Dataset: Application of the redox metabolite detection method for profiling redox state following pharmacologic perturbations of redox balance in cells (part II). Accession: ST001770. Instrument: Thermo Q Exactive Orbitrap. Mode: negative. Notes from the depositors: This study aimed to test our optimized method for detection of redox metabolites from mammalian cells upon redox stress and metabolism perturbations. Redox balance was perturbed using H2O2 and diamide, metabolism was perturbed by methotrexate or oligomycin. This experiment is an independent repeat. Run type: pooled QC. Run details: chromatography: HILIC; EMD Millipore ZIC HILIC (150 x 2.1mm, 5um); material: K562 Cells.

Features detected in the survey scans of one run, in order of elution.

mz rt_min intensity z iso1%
173.093 7.81 9.8e4 - -
808.124 7.81 4.8e4 - -
132.030 7.81 3.5e4 - -
163.113 7.81 2.7e4 - -
130.015 7.85 1.1e5 - -
403.556 7.85 6.7e4 2 34
112.986 7.85 6.1e4 - -
254.698 7.85 5.2e4 - -
309.047 7.85 4.2e4 - -
220.008 7.85 2.9e4 - -
346.929 7.85 2.2e4 - -
215.033 7.88 1.6e5 - -
315.094 7.88 1.3e5 1 8
366.110 7.88 6.4e4 - -
172.977 7.88 5.6e4 - -
283.030 7.88 5.3e4 - -
217.030 7.88 5.1e4 - -
137.987 7.88 5.0e4 - -
322.083 7.88 3.1e4 - -
370.100 7.88 2.8e4 - -
150.002 7.88 2.5e4 - -
201.077 7.88 2.5e4 - -
148.033 7.88 2.3e4 - -
245.039 7.88 2.2e4 - -
370.944 7.88 2.1e4 - -
323.080 7.90 1.0e5 1 13
113.025 7.92 2.1e5 - -
153.017 7.92 1.2e5 - -
111.020 7.92 1.2e5 - -
143.035 7.92 8.9e4 - -
242.052 7.92 7.6e4 - -
139.001 7.92 7.1e4 - -
164.039 7.92 5.6e4 - -
353.073 7.92 5.3e4 - -
290.088 7.92 5.0e4 - -
135.045 7.92 4.9e4 - -
216.971 7.92 3.1e4 - -
417.189 7.92 3.1e4 - -
95.014 7.92 3.1e4 - -
306.936 7.92 2.7e4 - -
349.162 7.92 2.6e4 - -
244.966 7.92 2.4e4 - -
298.047 7.92 2.2e4 - -
111.009 7.96 2.3e5 - -
156.999 7.96 5.0e4 - -
105.936 7.96 3.6e4 - -
125.024 7.96 3.3e4 - -
174.041 7.96 2.9e4 - -
174.013 7.96 2.8e4 - -
117.056 7.96 2.3e4 - -
352.946 7.96 2.2e4 - -
102.056 7.99 8.7e4 - -
343.089 7.99 5.9e4 - -
365.993 7.99 5.7e4 - -
297.883 7.99 4.9e4 - -
426.969 7.99 3.2e4 - -
268.071 7.99 2.9e4 - -
312.953 7.99 2.8e4 - -
250.948 7.99 2.7e4 - -
207.103 7.99 2.5e4 - -
105.056 7.99 2.3e4 - -
227.072 7.99 2.3e4 - -
132.868 8.03 2.2e4 - -
335.050 8.05 3.2e4 - -
74.994 8.07 1.4e5 - -
331.054 8.07 6.7e4 - -
211.002 8.07 4.9e4 - -
72.993 8.07 4.2e4 - -
337.042 8.07 3.8e4 - -
248.003 8.07 3.5e4 - -
280.906 8.07 2.7e4 - -
211.134 8.07 2.5e4 - -
238.949 8.09 3.0e4 - -
90.971 8.10 2.1e5 - -
185.007 8.10 4.5e4 - -
96.977 8.10 4.0e4 - -
373.063 8.10 3.9e4 - -
133.014 8.10 3.4e4 - -
142.963 8.10 2.2e4 - -
138.942 8.10 2.2e4 - -
234.971 8.10 2.1e4 - -
245.044 8.14 1.2e5 - -
309.047 8.14 5.4e4 - -
187.002 8.14 4.7e4 - -
349.040 8.14 4.5e4 - -
345.068 8.14 3.7e4 - -
280.207 8.14 3.1e4 - -
199.134 8.14 2.7e4 - -
302.969 8.14 2.3e4 - -
524.987 8.16 2.5e4 - -
378.966 8.17 1.8e5 1 13
293.049 8.17 1.4e5 - -
75.009 8.17 1.3e5 - -
157.012 8.17 8.5e4 - -
444.938 8.17 8.5e4 - -
321.045 8.17 7.2e4 - -
220.008 8.17 4.9e4 - -
224.083 8.17 4.7e4 - -
243.046 8.17 4.4e4 - -
118.041 8.17 3.8e4 - -
484.930 8.17 3.7e4 - -
262.976 8.17 3.5e4 - -
76.991 8.17 3.0e4 - -
279.053 8.17 2.8e4 - -
503.006 8.17 2.8e4 - -
229.072 8.17 2.6e4 - -
135.945 8.17 2.5e4 - -
265.164 8.17 2.4e4 - -
223.077 8.17 2.4e4 - -
324.058 8.17 2.2e4 - -
550.901 8.17 2.2e4 - -
239.004 8.17 2.2e4 - -
476.949 8.17 2.1e4 - -
203.054 8.21 1.3e5 - -
325.095 8.21 1.3e5 - -
356.971 8.21 8.7e4 1 26
396.963 8.21 7.1e4 1 27
212.003 8.21 5.0e4 - -
550.061 8.21 4.9e4 - -
135.035 8.21 4.6e4 - -
262.996 8.21 4.0e4 - -
478.913 8.21 2.9e4 - -
281.052 8.21 2.8e4 - -
254.934 8.21 2.5e4 - -
82.030 8.21 2.4e4 - -
221.052 8.21 2.3e4 - -
678.958 8.25 1.2e5 1 19
80.917 8.25 8.7e4 - -
78.919 8.25 8.5e4 - -
130.051 8.25 7.7e4 - -
110.025 8.25 6.8e4 - -
123.999 8.25 6.7e4 - -
192.989 8.25 5.9e4 - -
700.939 8.25 5.9e4 - -
138.968 8.25 5.6e4 - -
528.079 8.25 4.8e4 - -
96.977 8.25 4.7e4 - -
239.031 8.25 4.6e4 - -
74.007 8.25 4.0e4 - -
436.925 8.25 3.8e4 - -
260.998 8.25 3.7e4 - -
324.099 8.25 3.5e4 - -
312.994 8.25 3.3e4 - -
371.137 8.25 3.2e4 - -
201.114 8.25 3.1e4 - -
250.948 8.25 3.1e4 - -
189.077 8.25 2.8e4 - -
75.995 8.25 2.2e4 - -
109.041 8.25 2.2e4 - -
221.182 8.25 2.2e4 - -
656.974 8.27 1.2e5 1 28
634.992 8.27 7.8e4 1 28
372.949 8.27 5.1e4 - -
185.969 8.28 2.2e5 - -
106.996 8.28 1.9e5 - -
184.961 8.28 1.5e5 - -
182.964 8.28 1.3e5 - -
229.959 8.28 1.1e5 - -
320.999 8.28 1.1e5 - -
454.890 8.28 9.3e4 - -
285.046 8.28 4.7e4 - -
220.984 8.28 4.5e4 - -
154.963 8.28 4.3e4 - -
436.953 8.28 3.8e4 - -
454.922 8.28 3.2e4 - -
265.993 8.28 3.0e4 - -
412.906 8.28 3.0e4 - -
416.927 8.28 2.9e4 - -
257.819 8.28 2.9e4 - -
255.822 8.28 2.4e4 - -
460.331 8.28 2.2e4 - -
370.141 8.28 2.2e4 - -
458.932 8.28 2.2e4 - -
456.887 8.30 7.2e4 - -
134.895 8.32 1.9e5 - -
340.969 8.32 9.0e4 - -
164.836 8.32 4.6e4 - -
354.947 8.32 4.0e4 - -
390.915 8.32 3.2e4 - -
317.010 8.32 3.2e4 - -
198.986 8.32 3.2e4 - -
430.908 8.32 2.7e4 - -
514.846 8.34 3.1e4 - -
342.981 8.34 2.3e4 - -
160.842 8.36 2.0e5 - -
199.805 8.36 2.0e5 - -
162.839 8.36 1.9e5 - -
208.935 8.36 1.7e5 - -
245.007 8.36 1.7e5 - -
227.008 8.36 1.0e5 - -
328.169 8.36 9.9e4 1 29
226.985 8.36 9.3e4 - -
210.842 8.36 9.1e4 - -
227.006 8.36 8.7e4 - -
213.982 8.36 7.7e4 - -
136.892 8.36 7.7e4 - -
374.937 8.36 7.7e4 1 28
124.988 8.36 6.7e4 - -
74.962 8.36 6.6e4 - -
304.016 8.36 6.6e4 - -
